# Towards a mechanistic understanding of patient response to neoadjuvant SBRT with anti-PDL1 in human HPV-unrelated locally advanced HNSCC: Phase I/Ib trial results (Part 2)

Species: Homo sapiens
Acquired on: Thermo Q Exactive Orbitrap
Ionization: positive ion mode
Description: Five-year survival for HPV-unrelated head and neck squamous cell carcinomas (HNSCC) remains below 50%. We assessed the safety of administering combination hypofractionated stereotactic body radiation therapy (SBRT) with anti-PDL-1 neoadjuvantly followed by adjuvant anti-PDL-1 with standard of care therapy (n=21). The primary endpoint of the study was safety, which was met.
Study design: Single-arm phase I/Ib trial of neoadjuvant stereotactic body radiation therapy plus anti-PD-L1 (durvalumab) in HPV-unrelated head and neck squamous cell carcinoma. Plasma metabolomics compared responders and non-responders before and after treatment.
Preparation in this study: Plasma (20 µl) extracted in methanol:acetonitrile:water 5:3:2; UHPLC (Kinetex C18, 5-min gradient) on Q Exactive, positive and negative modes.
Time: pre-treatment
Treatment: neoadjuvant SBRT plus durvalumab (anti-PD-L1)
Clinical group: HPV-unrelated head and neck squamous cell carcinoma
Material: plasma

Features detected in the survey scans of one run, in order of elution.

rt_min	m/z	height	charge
1.71	140.996	2.7e5	-
1.71	176.953	2.4e5	-
1.71	111.984	1.8e5	-
1.71	220.118	1.4e5	-
1.71	144.102	1.3e5	-
1.71	231.084	1.3e5	-
1.71	209.102	1.2e5	-
1.71	380.094	1.1e5	-
1.71	215.128	1.1e5	-
1.71	227.982	1.0e5	-
1.71	166.086	1.0e5	-
1.71	248.022	1.0e5	-
1.71	125.972	9.5e4	-
1.71	165.031	9.5e4	-
1.71	213.098	7.7e4	-
1.71	189.959	7.5e4	-
1.71	208.190	6.0e4	-
1.71	196.993	5.5e4	-
1.72	126.972	4.0e5	-
1.72	171.149	4.0e5	1
1.72	195.123	3.7e5	-
1.72	621.318	3.4e5	-
1.72	254.009	2.9e5	-
1.72	621.569	2.8e5	-
1.72	621.443	2.7e5	-
1.72	322.143	2.3e5	-
1.72	107.070	2.1e5	-
1.72	354.011	2.1e5	-
1.72	324.216	1.9e5	1
1.72	192.138	1.7e5	-
1.72	709.648	1.4e5	-
1.72	154.967	1.2e5	-
1.72	100.967	1.1e5	-
1.72	356.009	1.0e5	-
1.72	165.983	9.8e4	-
1.72	188.978	9.2e4	-
1.72	178.949	8.9e4	-
1.72	120.081	8.4e4	-
1.72	136.112	8.1e4	-
1.72	234.133	7.3e4	-
1.72	659.834	7.3e4	-
1.72	277.085	7.2e4	-
1.72	116.524	6.6e4	-
1.72	389.988	6.2e4	-
1.72	397.071	6.1e4	-
1.72	125.060	5.4e4	-
1.72	171.959	4.7e4	-
1.72	331.915	4.5e4	-
1.72	145.979	3.9e5	-
1.72	189.980	3.7e5	-
1.72	150.128	2.9e5	-
1.72	137.987	2.8e5	-
1.72	117.959	2.2e5	-
1.72	125.107	2.0e5	-
1.72	191.978	1.8e5	-
1.72	242.982	1.7e5	-
1.72	147.977	1.6e5	-
1.72	88.112	1.5e5	-
1.72	98.961	1.4e5	-
1.72	150.996	1.4e5	-
1.72	148.953	1.4e5	-
1.72	143.118	1.0e5	-
1.72	175.511	8.1e4	-
1.72	112.967	7.7e4	-
1.72	631.803	7.0e4	-
1.72	310.021	6.4e4	-
1.72	155.994	6.1e4	-
1.72	119.014	4.2e4	-
1.73	201.008	3.2e5	-
1.73	338.086	2.5e5	-
1.73	256.175	2.3e5	-
1.73	307.022	2.2e5	-
1.73	219.043	1.9e5	-
1.73	143.072	1.5e5	-
1.73	79.498	7.7e4	-
1.73	157.084	6.5e4	-
1.73	142.984	5.1e4	-
1.73	284.133	3.2e5	-
1.73	170.060	3.2e5	-
1.73	130.065	3.2e5	-
1.73	373.124	2.9e5	-
1.73	203.620	2.8e5	-
1.73	262.037	2.5e5	-
1.73	195.113	2.5e5	-
1.73	89.060	1.5e5	-
1.73	248.164	1.5e5	-
1.73	204.123	1.3e5	-
1.73	121.028	8.0e4	-
1.73	356.097	8.0e4	-
1.73	301.140	7.1e4	-
1.73	168.999	6.9e4	-
1.74	197.128	3.5e5	-
1.74	319.136	3.2e5	-
1.74	666.317	3.0e5	-
1.74	652.338	3.0e5	-
1.74	174.052	1.9e5	-
1.74	627.246	1.8e5	-
1.74	162.055	1.7e5	-
1.74	69.045	1.4e5	-
1.74	180.159	1.1e5	-
